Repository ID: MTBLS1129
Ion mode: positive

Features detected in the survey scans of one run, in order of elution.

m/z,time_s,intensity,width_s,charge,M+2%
527.159,107,3.5e3,3,1,-
272.021,107,3.3e3,4,-,-
920.272,108,4.9e3,3,2,-
350.658,108,5.3e3,3,2,-
362.086,108,3.4e3,2,-,-
291.070,109,9.4e3,6,-,-
668.036,109,3.9e3,3,-,-
279.096,109,6.2e3,5,-,-
294.046,109,3.8e3,2,-,-
297.105,109,7.7e3,2,-,-
231.910,109,3.9e3,3,-,-
385.227,109,3.5e3,2,-,-
220.026,110,1.1e4,3,-,-
297.109,110,7.1e3,3,-,-
279.092,110,6.3e3,9,-,-
250.080,110,4.1e3,8,-,-
293.044,110,5.5e3,3,-,-
272.936,110,4.4e3,3,-,-
258.133,110,3.9e3,3,-,-
231.073,110,3.1e3,3,-,-
209.093,110,2.7e4,3,1,-
146.060,110,2.7e4,3,-,-
136.075,110,1.1e4,2,-,-
167.012,110,9.8e3,23,-,-
174.054,110,8.8e3,3,-,-
94.066,110,5.0e3,3,-,-
120.045,110,4.0e3,3,-,-
246.206,110,3.6e3,2,-,-
258.130,111,4.0e3,13,-,-
467.574,111,3.2e3,2,-,-
118.123,112,6.6e3,2,-,-
668.029,112,1.6e4,2,-,-
334.520,112,9.8e3,2,-,-
383.012,112,4.8e3,2,-,-
675.091,112,3.2e3,2,-,-
346.033,112,2.7e4,2,2,-
542.067,112,2.5e4,2,1,4
653.112,112,2.5e4,2,-,-
327.060,112,2.4e4,2,2,-
355.039,112,2.3e4,3,2,-
136.062,112,1.7e4,3,-,-
691.064,112,8.0e3,3,-,-
388.010,112,7.7e3,2,2,-
338.048,112,7.0e3,2,2,-
652.060,112,6.2e3,2,-,-
397.013,112,6.1e3,2,-,-
268.103,112,5.3e3,3,-,-
375.552,112,5.0e3,2,2,-
330.059,112,4.7e3,3,-,-
413.204,112,4.4e3,3,1,-
367.563,112,3.3e3,2,-,-
112.050,113,2.0e4,3,-,-
556.003,113,7.1e3,2,1,-
268.107,113,5.1e3,3,-,-
413.199,113,4.4e3,3,1,-
124.086,113,3.5e3,11,-,-
263.354,113,3.1e3,3,-,-
354.031,113,2.1e4,2,2,-
153.041,113,1.1e4,2,-,-
335.057,113,8.0e3,2,2,-
307.063,113,6.9e3,2,-,-
252.110,113,3.7e3,4,-,-
405.011,113,3.5e3,1,2,-
479.580,113,2.2e4,2,2,-
286.144,113,1.8e4,3,1,-
518.058,113,5.0e3,3,1,-
363.038,113,4.9e3,2,-,-
517.528,113,4.5e3,2,-,-
247.167,113,3.7e3,6,-,-
490.568,113,3.4e3,2,2,-
498.555,114,1.2e4,2,2,-
707.046,114,4.6e3,3,-,-
310.176,114,7.2e3,7,1,-
487.043,114,5.3e3,3,-,-
254.161,114,4.7e3,2,-,-
487.578,114,3.8e3,2,-,-
654.096,114,1.8e4,2,1,-
468.068,114,4.5e3,4,2,-
346.529,114,4.2e3,2,-,-
210.051,114,4.0e3,3,-,-
120.337,114,2.5e4,2,-,-
149.060,114,2.4e4,3,1,-
102.046,114,1.5e4,2,-,-
267.029,114,1.4e4,3,-,-
91.054,114,1.3e4,2,-,-
333.991,114,1.3e4,3,-,-
119.072,114,1.2e4,2,-,-
263.071,114,1.1e4,3,1,-
131.049,114,1.0e4,2,-,-
234.059,114,9.1e3,2,1,-
204.034,114,9.0e3,2,1,-
302.000,114,8.5e3,3,-,-
572.136,114,8.1e3,1,-,-
453.066,114,8.0e3,2,-,-
279.096,114,7.4e3,5,-,-
93.070,114,7.2e3,2,-,-
77.038,114,6.4e3,3,-,-
391.093,114,5.5e3,2,-,-
245.061,114,5.4e3,3,-,-
272.021,114,4.8e3,3,-,-
352.000,114,4.4e3,3,-,-
233.552,114,4.4e3,2,-,-
117.057,114,3.6e3,3,-,-
339.069,114,3.5e3,31,-,-
534.191,114,3.2e3,2,-,-
286.574,114,3.2e3,2,-,-
251.045,115,5.6e3,3,-,-
447.595,115,5.3e3,2,-,-
550.119,115,1.4e4,2,1,-
294.537,115,5.6e3,2,-,-
491.585,115,4.3e3,3,2,-
466.568,115,3.9e3,2,2,-
588.066,115,3.6e3,2,-,-
589.138,115,2.7e4,1,1,-
439.597,115,1.2e4,2,-,-
573.145,116,2.7e4,2,1,-
306.049,116,2.0e4,2,-,-
495.168,116,9.4e3,2,1,-
314.047,116,9.0e3,2,2,-
476.037,116,7.6e3,2,-,-
315.054,116,6.8e3,2,2,-
458.571,116,5.7e3,2,-,-
611.103,116,4.6e3,1,-,-
438.090,116,4.2e3,2,-,-
447.058,116,4.1e3,2,-,-
592.610,116,3.4e3,3,-,-
462.101,116,1.4e4,2,-,-
440.091,116,7.6e3,4,2,-
287.076,116,5.4e3,2,-,-
357.252,116,4.1e3,3,-,-
367.151,116,2.6e4,3,1,-
298.115,116,1.6e4,2,-,-
244.165,116,4.0e3,2,-,-
329.205,116,3.6e3,3,-,-
438.741,116,3.6e3,2,-,-
385.717,117,8.8e3,2,-,-
396.711,117,4.9e3,2,-,-
478.578,117,5.3e3,2,2,-
581.096,117,3.9e3,2,-,-
459.600,117,7.6e3,2,2,-
401.214,117,6.7e3,2,1,-
392.714,117,6.1e3,2,2,-
478.572,117,5.3e3,2,2,-
381.722,117,3.8e3,2,-,-
240.102,118,1.1e4,2,1,-
262.083,118,3.6e3,2,-,-
499.115,118,3.0e3,2,-,-
263.596,118,1.5e4,2,2,-
141.002,118,5.1e3,5,-,-
574.128,118,1.2e4,2,1,-
346.964,118,8.6e3,2,2,-
347.216,118,7.5e3,2,-,-
306.541,118,4.7e3,2,2,-
462.282,118,4.6e3,2,3,-
342.165,118,4.3e3,2,-,-
526.184,118,3.3e3,2,1,-
733.875,118,3.1e3,2,2,-
305.087,119,1.5e4,2,1,-
328.696,119,5.8e3,2,2,-
265.080,119,1.4e4,2,-,-
282.119,119,8.8e3,2,-,-
534.215,119,8.1e3,2,2,-
523.222,119,6.7e3,2,2,-
408.222,119,4.0e3,2,2,-
509.220,119,3.0e3,2,2,-
237.087,120,7.2e3,2,-,-
236.073,120,6.7e3,15,-,-
271.916,120,3.4e3,4,-,-
364.876,121,1.8e4,2,3,-
140.999,121,5.6e3,8,-,-
546.803,121,4.4e3,2,2,-
182.985,121,3.4e3,38,-,-
88.953,121,2.1e4,2,-,-
299.049,121,1.0e4,2,-,-
318.878,121,8.9e3,1,-,-
77.039,121,8.0e3,1,-,-
350.834,121,7.4e3,2,-,-
100.113,121,7.1e3,1,-,-
368.847,121,5.9e3,2,-,-
280.096,121,5.8e3,1,-,-
297.924,121,4.3e3,3,-,-
86.097,121,3.6e3,2,-,-
204.045,121,3.4e3,54,-,-
195.961,121,3.3e3,49,-,-
326.142,122,6.7e3,2,1,-
348.103,122,5.3e3,3,1,-
298.042,122,4.4e3,14,1,-
165.046,122,4.1e3,7,2,-
202.014,123,7.3e3,115,-,-
472.241,123,2.2e4,2,1,-
247.128,123,1.1e4,2,1,-
255.598,123,4.5e3,2,-,-
271.916,124,3.6e3,3,-,-
185.022,124,1.5e4,66,-,-
360.203,125,5.0e3,3,3,-
230.889,125,3.3e3,108,-,-
279.092,125,7.8e3,14,-,-
236.986,125,3.3e3,5,-,-
172.309,126,1.7e4,2,-,-
242.097,127,9.0e3,2,-,-
195.122,127,1.5e4,2,-,-
233.077,127,9.2e3,2,-,-
299.091,127,4.9e3,2,-,-
317.102,127,4.3e3,2,-,-
201.131,127,3.9e3,2,-,-
276.075,127,3.9e3,1,-,-
150.049,127,3.6e3,2,-,-
334.113,128,3.7e3,2,-,-
258.130,128,3.1e3,6,-,-
252.071,129,5.7e3,2,-,-
424.195,129,8.9e3,3,2,-
409.171,129,8.5e3,2,2,-
201.122,129,6.1e3,2,-,-
70.013,129,6.9e3,113,-,-
248.129,129,3.7e3,2,-,-
274.965,130,4.8e3,9,-,-
139.018,130,1.5e4,121,-,-
271.916,130,3.8e3,3,-,-
279.092,131,6.5e3,12,-,-
218.151,131,6.0e3,33,-,-
236.073,131,5.4e3,6,-,-
257.979,131,1.2e4,4,-,-
282.907,131,3.4e3,6,-,-
218.977,131,3.1e3,5,-,-
118.122,132,7.0e3,22,1,-
343.128,132,3.3e3,2,2,-
207.110,132,1.2e4,2,-,-
128.019,132,2.1e4,53,-,-
201.044,132,4.1e3,1,-,-
454.195,132,3.3e3,3,2,-
482.703,133,5.4e3,2,2,-
432.702,133,8.8e3,2,2,-
417.244,133,2.4e4,2,1,-
173.079,133,3.0e3,3,-,-
297.168,134,8.9e3,3,2,-
365.212,134,6.9e3,3,2,-
302.195,135,2.6e4,2,-,-
277.130,135,8.3e3,2,1,-
169.046,135,7.9e3,128,-,-
485.356,135,5.7e3,2,1,-
690.180,135,3.3e3,2,3,-
591.727,135,3.2e3,2,-,-
591.868,135,3.6e3,3,-,-
592.015,135,3.2e3,3,-,-
391.226,136,6.9e3,3,3,-
270.191,136,5.9e3,3,-,-
236.992,136,4.0e3,5,-,-
375.188,137,3.9e3,4,2,-
397.172,137,3.4e3,2,2,-
553.953,137,8.4e3,2,3,-
241.999,137,3.0e3,6,-,-
257.979,137,1.2e4,20,-,-
239.969,138,8.7e3,5,-,-
277.103,138,1.3e4,2,-,-
133.085,138,4.7e3,2,-,-
201.109,138,3.8e3,2,-,-
136.062,138,1.6e4,4,1,-
231.907,138,5.5e3,10,-,-
360.019,138,5.0e3,4,-,-
165.046,138,4.5e3,80,-,-
230.141,138,5.3e3,3,-,-
320.079,138,5.0e3,5,-,-
271.916,138,3.9e3,13,-,-
353.219,138,3.8e3,4,-,-
477.256,139,8.9e3,2,3,-
569.320,139,5.2e3,3,2,-
437.892,139,3.9e3,3,3,-
569.069,139,4.9e3,2,2,-
346.223,140,1.3e4,2,1,-
275.111,140,1.2e4,2,-,-
297.091,140,6.6e3,2,-,-
279.096,140,6.1e3,2,-,-
589.299,140,3.1e3,2,2,-
229.155,140,1.1e4,3,-,-
276.181,140,4.9e3,2,-,-
205.097,140,2.4e4,2,1,-
170.060,140,1.6e4,2,1,-
289.049,140,1.4e4,2,-,-
159.092,140,1.1e4,2,-,-
117.058,140,8.2e3,2,-,-
115.053,140,7.5e3,2,-,-
130.065,140,6.4e3,2,1,-
306.039,140,5.8e3,2,-,-
373.001,140,5.7e3,3,-,-
142.065,140,5.6e3,2,-,-
586.548,140,5.5e3,3,-,-
284.071,140,4.3e3,2,-,-
586.047,140,3.4e3,2,-,-
178.134,141,1.4e4,2,1,-
132.081,141,8.8e3,2,-,-
586.296,141,7.3e3,2,2,-
622.329,141,5.5e3,3,2,-
243.044,141,4.7e3,2,-,-
302.082,141,4.1e3,3,-,-
622.079,141,3.9e3,3,2,-
498.064,141,3.0e3,3,-,-
622.073,141,3.8e3,3,2,-
590.315,141,3.7e3,3,3,-
258.130,141,3.5e3,16,-,-
366.184,141,1.1e4,2,3,-
548.772,141,7.3e3,2,2,-
236.073,141,4.7e3,21,-,-
474.754,141,3.5e3,2,-,-
439.242,142,5.5e3,2,3,-
734.300,142,1.2e4,3,1,11
386.629,142,1.1e4,2,2,-
274.965,142,4.0e3,4,-,-
456.769,142,3.6e3,2,2,-
577.261,143,2.6e4,2,1,-
475.505,143,1.6e4,2,-,-
475.256,143,1.5e4,3,2,-
441.331,143,1.1e4,2,1,-
221.169,143,6.9e3,2,-,-
658.837,143,5.1e3,3,2,-
484.741,143,5.1e3,3,2,-
484.991,143,4.9e3,2,-,-
376.171,143,3.7e3,3,-,-
476.005,143,3.6e3,3,-,-
493.768,143,3.6e3,3,2,-
114.091,143,3.1e3,3,-,-
494.018,143,3.0e3,2,-,-
281.113,143,1.6e4,2,-,-
633.335,143,1.4e4,2,3,-
298.040,143,3.9e3,5,-,-
645.983,143,3.7e3,2,3,-
360.852,143,3.2e3,3,3,-
682.041,143,8.3e3,2,3,-
130.016,143,3.0e3,3,-,-
532.778,144,3.3e3,3,2,-
692.044,144,1.1e4,2,3,-
437.261,144,5.2e3,2,-,-
521.287,144,4.8e3,3,2,-
488.729,145,2.3e4,2,2,-
338.804,145,5.4e3,2,-,-
507.701,145,4.0e3,2,2,-
522.782,145,4.0e3,2,2,-
590.302,145,3.2e3,4,2,-
261.143,145,6.7e3,2,-,-
390.189,145,4.4e3,2,1,-
547.622,146,2.0e4,2,-,-
548.290,146,8.8e3,3,-,-
560.269,146,4.5e3,2,-,-
718.306,146,4.1e3,2,1,-
820.929,146,3.9e3,2,2,-
420.705,146,3.6e3,5,2,-
378.630,146,3.5e3,2,2,-
362.189,146,3.2e3,3,-,-
462.237,146,5.8e3,4,-,-
461.985,146,5.7e3,2,2,-
274.965,146,4.4e3,25,-,-
321.133,146,2.0e4,3,1,7
300.201,146,1.9e4,2,-,-
177.113,146,3.5e3,2,-,-
667.079,146,3.3e3,2,-,-
321.129,147,1.9e4,2,1,8
307.142,147,1.9e4,2,1,-
272.933,147,8.5e3,30,-,-
420.539,147,7.5e3,2,3,-
533.865,147,4.0e3,2,-,-
133.085,147,3.4e3,2,-,-
155.154,147,8.7e3,2,1,-
316.212,148,7.4e3,2,1,-
239.966,148,9.4e3,11,-,-
319.137,148,1.4e4,2,1,-
282.903,148,3.8e3,7,-,-
821.417,148,3.7e3,2,2,-
547.954,149,1.8e4,5,3,-
341.118,149,1.1e4,2,1,-
463.553,149,7.2e3,2,3,-
470.724,149,6.4e3,2,-,-
560.604,149,4.5e3,5,3,-
301.120,149,1.0e4,3,1,-
560.597,149,3.9e3,3,3,-
506.242,149,9.5e3,2,3,-
236.070,149,4.2e3,7,-,-
477.558,149,3.6e3,3,3,-
384.773,149,1.2e4,2,2,-
279.092,149,7.3e3,12,-,-
145.002,149,3.5e3,7,-,-
505.264,150,3.7e3,2,3,-
520.241,150,3.8e3,3,3,-
760.881,150,3.5e3,3,2,-
236.992,150,3.5e3,3,-,-
88.953,151,2.2e4,2,-,-
198.942,151,1.7e4,2,-,-
429.258,151,1.2e4,3,-,-
318.877,151,1.0e4,1,-,-
231.910,151,9.6e3,3,-,-
151.035,151,8.4e3,73,-,-
88.023,151,8.2e3,1,-,-
120.081,151,7.4e3,2,-,-
100.112,151,6.8e3,1,-,-
558.284,151,6.0e3,2,-,-
101.950,151,5.0e3,29,-,-
77.039,151,4.7e3,3,-,-
597.306,151,1.5e4,3,3,-
585.376,151,1.1e4,2,1,-
458.218,151,3.6e3,3,3,-
649.342,151,3.3e3,3,3,-
293.190,152,3.4e3,2,-,-
